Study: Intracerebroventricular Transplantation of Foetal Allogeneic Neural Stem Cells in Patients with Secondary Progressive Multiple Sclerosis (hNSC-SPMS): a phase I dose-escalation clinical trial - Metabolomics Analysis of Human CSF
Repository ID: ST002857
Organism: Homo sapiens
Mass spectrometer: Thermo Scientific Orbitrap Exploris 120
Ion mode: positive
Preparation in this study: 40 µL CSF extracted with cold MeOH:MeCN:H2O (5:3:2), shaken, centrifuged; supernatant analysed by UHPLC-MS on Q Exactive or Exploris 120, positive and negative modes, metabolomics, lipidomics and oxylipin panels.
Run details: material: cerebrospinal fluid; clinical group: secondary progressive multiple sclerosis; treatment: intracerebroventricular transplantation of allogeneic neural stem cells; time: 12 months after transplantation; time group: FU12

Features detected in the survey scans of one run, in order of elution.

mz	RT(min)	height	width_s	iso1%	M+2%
138.4800	0.03	1.9e5	4	-	-
78.5003	0.03	4.6e4	4	-	-
191.9622	0.04	4.1e4	8	-	-
119.0294	0.04	8.6e4	2	-	-
97.9689	0.04	8.0e4	3	-	-
90.5071	0.05	7.3e5	2	-	-
98.0138	0.05	6.2e5	15	-	-
188.0004	0.05	1.1e5	7	-	-
181.9882	0.05	9.4e4	7	-	-
86.0064	0.05	9.1e4	7	-	-
172.0055	0.05	8.0e4	6	-	-
285.8936	0.05	7.0e4	4	-	-
200.9958	0.05	6.5e4	5	-	-
138.9801	0.05	5.2e4	8	-	-
179.4932	0.05	5.1e4	5	-	-
259.0286	0.05	5.0e4	3	-	-
111.5302	0.05	4.9e4	6	-	-
125.5356	0.05	4.6e4	3	-	-
127.9723	0.05	4.1e4	5	-	-
746.1550	0.05	4.1e4	13	-	-
110.5219	0.05	4.6e5	7	-	-
287.8889	0.05	4.5e5	4	-	-
154.9669	0.05	2.1e5	8	-	-
160.9643	0.05	1.5e5	6	-	-
201.9909	0.05	1.2e5	7	-	-
582.2076	0.05	8.1e4	8	44	-
155.9936	0.05	6.9e4	7	-	-
318.8866	0.05	5.6e4	7	-	-
67.9959	0.05	5.3e4	3	-	-
158.9722	0.05	5.0e4	7	-	-
234.1319	0.05	4.6e4	9	-	-
197.9848	0.05	4.5e4	5	-	-
75.0998	0.05	4.4e4	32	-	-
226.9545	0.05	4.1e4	5	-	-
68.9935	0.06	6.5e5	6	-	-
126.9721	0.06	3.7e5	6	-	-
448.2907	0.06	2.4e5	8	28	-
105.0164	0.06	1.4e5	5	-	-
140.9618	0.06	1.2e5	9	-	-
114.9643	0.06	1.0e5	5	-	-
152.9950	0.06	8.8e4	6	-	-
333.0473	0.06	7.1e4	3	-	-
476.3221	0.06	6.7e4	5	-	-
264.8729	0.06	5.3e4	4	-	-
177.9797	0.06	4.8e4	5	-	-
173.9848	0.06	3.9e4	4	-	-
112.5279	0.06	5.1e5	7	-	-
109.0226	0.06	3.1e5	7	-	-
195.9934	0.06	2.9e5	8	-	-
180.9898	0.06	2.8e5	6	22	-
167.9985	0.06	2.5e5	6	-	-
105.5201	0.06	2.0e5	6	-	-
116.5243	0.06	1.3e5	5	-	-
157.9739	0.06	1.2e5	6	-	-
142.9591	0.06	1.1e5	6	-	-
456.1682	0.06	9.9e4	6	-	-
328.9155	0.06	9.4e4	4	-	-
112.9670	0.06	9.1e4	15	-	-
98.0162	0.06	8.6e4	5	-	-
508.1888	0.06	6.5e4	6	-	-
119.5174	0.06	5.5e4	4	-	-
141.0147	0.06	4.7e4	6	-	-
119.0138	0.06	4.6e4	4	-	-
99.0126	0.07	6.2e5	6	-	-
90.0071	0.07	3.0e5	6	-	-
111.9685	0.07	2.3e5	6	-	-
305.8994	0.07	1.4e5	4	-	-
108.0151	0.07	1.4e5	6	-	-
170.4880	0.07	1.1e5	3	-	-
331.9155	0.07	7.9e4	7	-	-
178.9750	0.07	6.8e4	7	-	-
249.9572	0.07	6.3e4	9	-	-
247.9433	0.07	5.3e4	6	-	-
160.9696	0.07	5.2e4	5	-	-
197.0008	0.07	4.6e4	3	-	-
295.8706	0.07	4.2e4	4	-	-
183.9822	0.07	3.9e4	5	-	-
155.9745	0.07	8.0e4	9	-	-
129.9790	0.07	6.2e4	6	-	-
235.9598	0.07	5.7e4	6	-	-
234.9471	0.07	4.6e4	10	-	-
139.9633	0.08	2.9e5	7	-	-
90.0054	0.08	1.4e5	7	-	-
200.0005	0.08	1.3e5	6	-	-
101.0117	0.08	1.0e5	2	-	-
89.0108	0.08	5.7e4	4	-	-
284.2665	0.08	5.5e4	35	-	-
125.5296	0.08	3.9e4	2	-	-
77.0011	0.08	6.2e4	8	-	-
300.0551	0.08	4.5e4	4	-	-
112.5198	0.09	6.6e4	1	-	-
224.9918	0.09	4.3e4	14	-	-
89.0020	0.09	4.1e4	2	-	-
243.1591	0.09	3.9e4	19	-	-
87.5057	0.10	5.0e4	4	-	-
92.5036	0.11	4.8e4	21	-	-
102.1279	0.12	2.2e5	12	-	-
165.9829	0.13	8.6e4	16	-	-
101.0117	0.14	9.8e4	3	-	-
98.0162	0.15	4.1e4	10	-	-
90.5071	0.17	6.9e5	28	-	-
73.0648	0.17	4.0e4	30	-	-
101.0116	0.19	9.2e4	4	-	-
466.8174	0.20	6.5e4	30	-	-
467.8014	0.21	8.7e4	22	-	-
485.8121	0.22	1.0e5	25	-	-
266.8835	0.24	1.1e5	24	-	-
484.8280	0.24	3.9e4	31	-	-
255.3755	0.24	1.2e5	27	-	-
88.5033	0.24	4.7e4	4	-	-
259.4019	0.25	5.8e4	17	-	-
275.8888	0.26	1.4e5	24	-	-
187.9585	0.26	3.9e4	16	-	-
120.0269	0.26	3.9e4	4	-	-
110.5219	0.26	1.4e5	11	-	-
291.3781	0.27	4.2e4	19	-	-
333.2910	0.27	4.2e4	31	-	-
89.0021	0.27	4.1e4	10	-	-
264.3808	0.29	3.9e4	18	-	-
252.8861	0.30	5.7e4	21	-	-
101.0117	0.31	7.4e4	2	-	-
292.3757	0.31	1.6e5	25	-	-
187.9596	0.32	4.9e4	18	-	-
258.8865	0.32	4.5e4	23	-	-
303.8838	0.33	2.0e5	25	-	-
129.0660	0.34	4.1e4	23	-	-
149.9560	0.35	2.4e5	25	-	-
254.9493	0.35	3.9e4	24	-	-
174.9765	0.35	4.2e4	25	-	-
261.8912	0.36	4.6e4	25	-	-
217.0032	0.36	4.4e4	24	-	-
120.0269	0.37	3.9e4	16	-	-
87.0918	0.41	5.0e4	25	-	-
177.9671	0.42	4.9e4	25	-	-
112.5198	0.42	5.9e4	17	-	-
74.0600	0.43	3.9e4	26	-	-
183.9883	0.45	5.4e4	6	-	-
163.9402	0.46	4.7e4	24	-	-
169.9773	0.48	5.1e4	26	-	-
99.0138	0.48	3.9e5	5	-	-
186.9926	0.48	7.0e4	25	-	-
236.9387	0.49	7.0e4	23	-	-
110.5219	0.53	1.1e5	3	-	-
183.9884	0.53	5.4e4	2	-	-
99.0138	0.54	3.7e5	4	-	-
101.0118	0.55	6.6e4	14	-	-
112.5197	0.55	4.6e4	2	-	-
183.9882	0.56	4.6e4	3	-	-
110.5218	0.57	9.9e4	4	-	-
104.5417	0.59	1.2e5	2	-	-
103.0533	0.59	6.1e5	2	-	-
95.5458	0.59	3.9e5	2	-	-
75.0323	0.59	3.1e5	2	-	-
91.0277	0.59	3.1e5	2	-	-
206.6490	0.59	1.5e5	2	-	-
92.5224	0.59	1.3e5	2	-	-
243.5536	0.59	1.2e5	1	-	-
269.0109	0.59	1.1e5	2	-	-
296.9655	0.59	1.0e5	2	-	-
249.9258	0.59	1.0e5	2	-	-
112.0558	0.59	1.0e5	2	-	-
244.0522	0.59	7.8e4	2	-	-
167.0128	0.60	5.7e5	2	-	-
97.5517	0.60	4.8e5	2	-	-
143.9969	0.60	4.5e5	2	-	-
255.9390	0.60	4.2e5	2	-	-
99.5314	0.60	3.5e5	2	-	-
147.0251	0.60	3.4e5	2	-	-
84.0115	0.60	3.2e5	2	-	-
280.5630	0.60	2.7e5	2	-	-
119.0141	0.60	2.6e5	2	-	-
257.9771	0.60	2.3e5	2	-	-
400.9391	0.60	2.3e5	2	-	-
82.0225	0.60	2.2e5	2	-	-
288.9561	0.60	2.0e5	1	-	-
110.5417	0.60	1.8e5	2	-	-
87.5344	0.60	1.6e5	1	-	-
102.0552	0.60	1.6e5	3	-	-
140.0277	0.60	1.6e5	2	-	-
471.2079	0.60	1.4e5	2	-	-
216.9507	0.60	1.4e5	2	-	-
385.8758	0.60	1.2e5	2	-	-
201.9738	0.60	1.1e5	2	-	-
284.5801	0.60	1.1e5	1	-	-
231.0350	0.60	1.0e5	2	-	-
303.0272	0.60	1.0e5	2	-	-
276.9479	0.60	7.3e4	1	-	-
188.1282	0.60	6.5e4	2	-	-
227.9830	0.60	6.0e4	10	-	-
103.5517	0.60	7.7e5	2	-	-
139.5273	0.60	6.9e5	2	-	-
168.0506	0.60	6.8e5	2	17	18
124.0413	0.60	6.8e5	2	10	-
244.9468	0.60	6.6e5	2	13	12
261.0055	0.60	6.1e5	2	26	27
239.9666	0.60	4.5e5	2	-	-
284.0215	0.60	4.2e5	2	-	-
97.0533	0.60	4.0e5	2	-	-
156.0506	0.60	3.9e5	2	-	-
218.1570	0.60	3.6e5	2	19	-
